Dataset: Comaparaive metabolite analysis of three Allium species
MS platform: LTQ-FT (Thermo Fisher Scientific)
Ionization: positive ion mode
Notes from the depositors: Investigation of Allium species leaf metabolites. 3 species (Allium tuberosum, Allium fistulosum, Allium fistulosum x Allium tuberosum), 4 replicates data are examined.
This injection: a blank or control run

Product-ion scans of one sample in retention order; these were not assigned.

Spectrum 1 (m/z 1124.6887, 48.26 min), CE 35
[995.5664, 7],[1038.6975, 4],[1065.7668, 33],[1066.6427, 100],[1067.5692, 8],[1096.6575, 4],[1105.7830, 6],[1106.6891, 23]

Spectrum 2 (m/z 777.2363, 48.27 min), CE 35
[281.1528, 60],[282.0934, 33],[340.9803, 22],[371.1175, 33],[428.9322, 45],[444.9348, 26],[502.9044, 40],[503.9992, 38],[740.6405, 100],[741.6594, 60]

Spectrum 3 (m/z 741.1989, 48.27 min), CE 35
[341.2558, 25],[568.2006, 20],[658.3924, 17],[695.4532, 40],[704.8064, 25],[709.1722, 21],[722.1528, 19],[723.2760, 100],[725.7088, 16],[726.3741, 20]

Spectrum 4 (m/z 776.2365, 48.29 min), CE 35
[281.0613, 100],[341.1597, 35],[355.1649, 35],[370.9229, 51],[428.9304, 34],[444.9722, 49],[503.0251, 74],[518.8280, 22],[739.9568, 52],[740.7270, 93]

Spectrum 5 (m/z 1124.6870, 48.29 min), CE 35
[994.5355, 3],[995.7065, 7],[1038.7382, 4],[1065.5869, 32],[1066.5920, 100],[1067.6929, 7],[1096.6858, 3],[1105.6542, 7],[1106.6405, 25]

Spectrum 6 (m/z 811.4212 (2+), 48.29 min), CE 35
[666.0568, 11],[680.0865, 48],[681.0169, 9],[722.6497, 11],[736.5723, 100],[737.5223, 20],[788.1137, 15],[793.6340, 8],[1164.5159, 16],[1165.5217, 11]

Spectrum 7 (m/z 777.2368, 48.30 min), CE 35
[281.0963, 90],[355.0604, 36],[370.9948, 64],[429.1361, 50],[444.8886, 32],[502.8254, 85],[503.8455, 50],[740.0753, 59],[740.6828, 100],[741.5021, 84]

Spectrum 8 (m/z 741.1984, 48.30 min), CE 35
[281.1278, 74],[576.0988, 19],[584.0923, 18],[626.5418, 28],[695.5795, 28],[697.2487, 23],[722.4389, 100],[723.4033, 67],[724.2584, 18],[726.3033, 39]

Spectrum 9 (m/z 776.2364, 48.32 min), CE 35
[266.9840, 15],[281.0416, 78],[341.0861, 21],[355.1321, 27],[371.1143, 41],[429.0609, 54],[444.9614, 35],[502.9186, 60],[518.9553, 11],[740.4926, 100]

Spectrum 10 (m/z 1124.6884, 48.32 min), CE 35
[994.5785, 3],[995.6807, 7],[1038.7245, 4],[1065.7528, 43],[1066.6499, 100],[1067.7107, 8],[1096.6350, 4],[1105.5999, 7],[1106.6548, 28]

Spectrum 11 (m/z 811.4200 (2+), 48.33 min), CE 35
[666.5419, 9],[680.1347, 54],[681.0876, 8],[722.3586, 8],[736.5320, 100],[737.5322, 20],[787.9071, 11],[788.5779, 14],[793.2162, 8],[1164.6436, 16]

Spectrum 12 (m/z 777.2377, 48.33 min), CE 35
[281.0748, 71],[282.2031, 18],[355.0117, 17],[371.1235, 38],[429.0254, 23],[444.9335, 27],[502.9745, 41],[504.0626, 31],[740.5546, 100],[741.6342, 49]

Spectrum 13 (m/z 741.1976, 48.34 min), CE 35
[281.0112, 38],[429.1800, 29],[516.0454, 26],[574.0604, 24],[590.9791, 39],[627.4254, 23],[648.1741, 23],[694.5052, 39],[722.5751, 82],[723.4282, 100]

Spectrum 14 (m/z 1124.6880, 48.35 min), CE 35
[994.5928, 6],[995.5829, 7],[1037.6628, 3],[1038.6613, 3],[1065.6080, 66],[1066.6228, 100],[1067.5935, 5],[1096.5742, 4],[1105.6199, 17],[1106.6414, 27]

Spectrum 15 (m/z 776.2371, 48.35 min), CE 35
[267.0154, 19],[281.0359, 87],[296.9797, 13],[341.1160, 24],[355.1442, 26],[371.0159, 38],[429.0447, 47],[445.0508, 38],[502.8953, 66],[740.4828, 100]

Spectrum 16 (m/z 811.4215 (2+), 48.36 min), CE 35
[665.9765, 22],[679.8370, 44],[680.4991, 48],[723.0448, 12],[736.2969, 100],[737.0228, 99],[788.0936, 28],[801.6713, 13],[1164.5356, 23],[1165.5444, 14]

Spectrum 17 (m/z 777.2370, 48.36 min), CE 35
[281.0680, 76],[282.1377, 26],[370.9487, 33],[429.0209, 34],[429.9932, 26],[444.8608, 33],[502.8297, 53],[503.8742, 31],[740.6176, 100],[741.5543, 71]

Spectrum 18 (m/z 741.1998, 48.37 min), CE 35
[502.9628, 56],[519.3156, 31],[574.9880, 29],[626.7018, 56],[667.2255, 29],[680.6790, 28],[695.1938, 37],[722.4953, 89],[723.5899, 100],[725.1172, 79]

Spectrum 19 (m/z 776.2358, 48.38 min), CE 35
[281.0954, 65],[341.1041, 16],[355.1631, 25],[371.0518, 35],[428.9501, 49],[444.8417, 27],[502.9130, 62],[518.8300, 19],[739.8200, 16],[740.6471, 100]

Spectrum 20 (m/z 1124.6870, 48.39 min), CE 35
[995.5922, 9],[1038.6299, 4],[1065.7715, 34],[1066.6635, 100],[1067.5746, 8],[1096.6602, 3],[1105.8064, 7],[1106.6841, 29]

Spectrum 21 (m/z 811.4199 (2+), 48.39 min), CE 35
[666.6489, 13],[679.8170, 40],[680.5526, 48],[722.6111, 16],[736.2915, 83],[737.0267, 100],[788.1306, 27],[793.4255, 15],[1164.5759, 26],[1165.5610, 18]

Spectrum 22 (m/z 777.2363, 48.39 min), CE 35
[281.1266, 59],[341.0701, 18],[355.0623, 14],[371.0048, 25],[428.9464, 33],[444.9736, 18],[503.0514, 39],[503.9940, 24],[740.6132, 100],[741.7106, 47]

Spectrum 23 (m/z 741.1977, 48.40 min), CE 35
[281.0054, 22],[501.1343, 17],[519.0580, 15],[593.0636, 22],[683.5677, 23],[695.7371, 17],[722.3585, 70],[723.3738, 100],[725.2606, 20],[726.4286, 22]

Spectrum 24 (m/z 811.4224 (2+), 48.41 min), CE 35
[665.9893, 10],[680.1017, 48],[681.0143, 11],[736.6030, 100],[737.4808, 19],[788.1103, 21],[793.5208, 8],[1065.4430, 8],[1164.5336, 16],[1165.5442, 9]

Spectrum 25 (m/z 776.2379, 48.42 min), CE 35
[267.0695, 13],[281.0683, 70],[341.1058, 21],[355.0135, 25],[371.0087, 30],[429.0526, 37],[444.9745, 25],[502.8753, 55],[701.8223, 14],[740.4115, 100]

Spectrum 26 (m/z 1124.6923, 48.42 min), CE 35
[994.6926, 4],[995.6626, 7],[1038.6477, 3],[1065.6627, 49],[1066.6433, 100],[1067.6732, 7],[1096.7340, 4],[1105.6331, 12],[1106.6710, 26]

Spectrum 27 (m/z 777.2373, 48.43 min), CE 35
[281.1575, 100],[282.1672, 30],[370.9327, 56],[429.0057, 47],[444.9003, 43],[445.9306, 32],[502.8740, 64],[503.8829, 49],[740.4962, 94],[741.4272, 84]

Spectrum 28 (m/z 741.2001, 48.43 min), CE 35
[488.3167, 34],[502.8041, 25],[575.9152, 26],[593.0173, 23],[626.4922, 22],[627.5356, 38],[677.8593, 33],[694.9431, 60],[722.3090, 60],[723.3809, 100]

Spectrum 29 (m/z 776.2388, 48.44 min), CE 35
[266.9999, 19],[281.0436, 95],[341.0252, 29],[355.1631, 30],[370.9207, 40],[429.0530, 42],[444.9670, 41],[503.0557, 67],[518.7585, 18],[740.6111, 100]

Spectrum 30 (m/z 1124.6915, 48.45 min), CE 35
[994.5450, 3],[995.5402, 7],[1038.6760, 3],[1065.6635, 39],[1066.6182, 100],[1067.6375, 5],[1105.6570, 8],[1106.6249, 24]

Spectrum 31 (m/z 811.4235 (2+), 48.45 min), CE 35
[666.1425, 9],[680.0464, 45],[681.0854, 8],[722.7773, 14],[736.5809, 100],[737.4753, 19],[788.1215, 16],[1065.5614, 8],[1164.6047, 14],[1165.6233, 11]

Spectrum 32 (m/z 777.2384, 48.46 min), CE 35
[281.0204, 87],[282.0863, 33],[355.0481, 35],[370.9348, 42],[429.0788, 35],[430.2106, 23],[502.9088, 62],[503.9413, 36],[740.7227, 100],[741.7178, 96]

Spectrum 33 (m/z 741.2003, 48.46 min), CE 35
[281.1409, 70],[495.5422, 36],[504.1213, 36],[548.3320, 35],[649.1813, 31],[694.4105, 99],[704.8858, 55],[722.3763, 92],[723.1674, 84],[724.9402, 100]

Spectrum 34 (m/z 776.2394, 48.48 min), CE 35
[267.0839, 18],[281.1187, 74],[341.0190, 16],[355.1613, 34],[371.0615, 37],[429.0242, 41],[444.8408, 30],[502.8325, 64],[518.7987, 12],[740.4929, 100]

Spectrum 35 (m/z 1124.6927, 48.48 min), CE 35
[994.6260, 5],[995.6567, 6],[1038.6121, 4],[1065.6521, 51],[1066.6353, 100],[1067.6317, 6],[1096.7764, 3],[1105.6250, 12],[1106.6736, 28]

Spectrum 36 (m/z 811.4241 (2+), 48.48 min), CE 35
[680.0480, 49],[681.0129, 10],[722.6420, 14],[736.5765, 100],[737.4796, 21],[787.8533, 9],[788.6494, 11],[793.2055, 10],[1164.5459, 16],[1165.5712, 11]

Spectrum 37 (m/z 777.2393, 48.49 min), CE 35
[281.0593, 79],[341.1107, 29],[371.0034, 43],[429.0570, 51],[444.9088, 32],[502.8520, 71],[504.0021, 46],[740.2792, 100],[741.0384, 66],[741.7785, 66]

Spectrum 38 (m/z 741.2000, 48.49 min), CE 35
[281.3150, 26],[375.2872, 18],[410.8962, 14],[593.0742, 17],[627.5695, 25],[683.6962, 24],[711.2614, 16],[722.5261, 50],[723.4988, 100],[726.2250, 18]

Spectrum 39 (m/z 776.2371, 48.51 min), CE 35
[267.1391, 22],[281.0929, 100],[341.1254, 29],[355.1469, 44],[370.9462, 45],[429.0942, 58],[444.9940, 36],[502.8102, 93],[739.8340, 32],[740.5272, 96]

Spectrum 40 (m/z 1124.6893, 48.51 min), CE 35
[994.5925, 5],[995.6233, 7],[1038.6943, 4],[1065.6426, 57],[1066.6208, 100],[1067.5884, 7],[1105.6333, 15],[1106.6469, 27]

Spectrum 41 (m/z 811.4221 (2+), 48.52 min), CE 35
[666.0404, 19],[680.0538, 87],[680.9489, 13],[722.5965, 25],[736.3069, 90],[737.0168, 100],[788.1432, 37],[1065.4858, 13],[1164.5674, 30],[1165.5972, 20]

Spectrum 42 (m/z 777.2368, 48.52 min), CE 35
[281.0802, 79],[356.0607, 18],[370.9472, 27],[428.8964, 40],[444.9935, 24],[502.8563, 54],[503.8704, 35],[740.0051, 22],[740.6838, 100],[741.6916, 65]

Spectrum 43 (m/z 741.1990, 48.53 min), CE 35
[281.1625, 38],[502.6886, 39],[553.3596, 20],[626.2519, 28],[680.6876, 36],[695.3021, 36],[708.6126, 32],[722.5296, 70],[723.3865, 100],[725.1288, 34]

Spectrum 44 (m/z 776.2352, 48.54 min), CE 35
[281.0370, 100],[341.0565, 22],[355.1406, 40],[370.8917, 54],[429.0222, 58],[444.9509, 33],[502.7821, 87],[518.7395, 20],[739.8520, 37],[740.7242, 89]

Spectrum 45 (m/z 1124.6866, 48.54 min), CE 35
[994.5774, 4],[995.5830, 6],[1038.6156, 4],[1065.6493, 45],[1066.6467, 100],[1067.7085, 6],[1096.6968, 4],[1105.7428, 11],[1106.6914, 24]

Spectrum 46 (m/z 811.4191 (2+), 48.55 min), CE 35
[680.0786, 74],[681.0880, 13],[722.6700, 19],[736.3043, 95],[737.0390, 100],[788.1265, 38],[793.6695, 14],[1065.4812, 14],[1164.5383, 26],[1165.5284, 19]

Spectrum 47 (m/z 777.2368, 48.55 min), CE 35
[281.0923, 83],[355.2082, 26],[370.9855, 31],[429.0506, 32],[444.9296, 25],[502.9716, 32],[504.0112, 29],[739.9556, 54],[740.8700, 100],[741.6041, 39]

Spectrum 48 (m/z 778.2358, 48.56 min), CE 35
[281.1441, 28],[281.9953, 27],[283.1442, 22],[355.9751, 20],[430.1375, 21],[502.9816, 28],[504.8658, 81],[741.5257, 53],[742.4692, 100],[759.6849, 33]

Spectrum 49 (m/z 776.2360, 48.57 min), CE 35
[267.0990, 23],[281.1744, 97],[341.0930, 30],[355.0628, 35],[371.0433, 44],[428.9995, 57],[444.9103, 35],[502.8557, 75],[519.0688, 19],[740.5922, 100]

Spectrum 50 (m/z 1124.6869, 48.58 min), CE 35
[994.5775, 3],[995.5946, 7],[1038.6826, 4],[1065.7573, 39],[1066.6732, 100],[1067.6616, 4],[1096.6775, 4],[1105.7767, 9],[1106.6555, 24]

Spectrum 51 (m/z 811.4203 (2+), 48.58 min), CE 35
[666.0795, 12],[679.8040, 24],[680.4211, 22],[681.0914, 8],[722.6416, 12],[736.5862, 100],[737.5455, 12],[788.1062, 17],[1164.5386, 16],[1165.5833, 9]

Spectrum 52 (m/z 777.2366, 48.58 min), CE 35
[281.0565, 87],[355.0873, 27],[428.9841, 39],[430.0760, 25],[444.9431, 32],[502.9255, 66],[504.0099, 42],[739.9065, 37],[740.6432, 94],[741.5090, 100]

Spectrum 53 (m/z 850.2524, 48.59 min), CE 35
[281.0903, 49],[355.0261, 100],[370.9574, 24],[428.9626, 23],[444.9064, 32],[502.9709, 25],[813.9357, 28],[814.6480, 75],[831.2894, 24],[832.0546, 20]

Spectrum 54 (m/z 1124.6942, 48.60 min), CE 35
[994.6426, 5],[995.6003, 9],[1038.6174, 6],[1065.8324, 57],[1066.6870, 100],[1067.6527, 6],[1096.7188, 4],[1105.6660, 9],[1106.6423, 29]

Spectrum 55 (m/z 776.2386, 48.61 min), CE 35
[281.0402, 96],[341.0692, 30],[355.0934, 38],[370.8776, 44],[429.0475, 55],[444.8464, 38],[502.9537, 86],[518.8901, 25],[739.9046, 44],[740.6346, 100]

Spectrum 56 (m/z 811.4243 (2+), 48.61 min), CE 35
[666.0805, 11],[680.1520, 42],[681.0654, 9],[722.6808, 10],[736.5674, 100],[737.5077, 19],[788.5197, 13],[1065.5157, 8],[1164.4850, 17],[1165.5518, 10]

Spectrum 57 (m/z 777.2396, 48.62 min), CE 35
[281.0576, 86],[282.1451, 33],[370.8886, 36],[429.0223, 41],[430.0354, 44],[446.0520, 26],[502.8649, 62],[503.7670, 63],[740.5751, 100],[741.5631, 100]

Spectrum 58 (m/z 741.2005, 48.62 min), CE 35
[574.5434, 28],[577.3190, 31],[626.4012, 51],[627.4667, 28],[648.3589, 39],[672.3881, 26],[709.6595, 24],[722.5082, 100],[723.4595, 83],[725.2331, 33]

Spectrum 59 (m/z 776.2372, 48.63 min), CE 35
[267.1172, 19],[281.0094, 100],[341.0033, 30],[355.0901, 34],[371.0229, 43],[428.9495, 41],[444.9617, 38],[502.8434, 82],[518.8665, 16],[740.4619, 98]

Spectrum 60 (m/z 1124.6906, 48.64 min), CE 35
[994.6302, 5],[995.6115, 7],[1038.6145, 4],[1065.6638, 53],[1066.6599, 100],[1067.7404, 5],[1096.6802, 4],[1105.6946, 13],[1106.6711, 25]
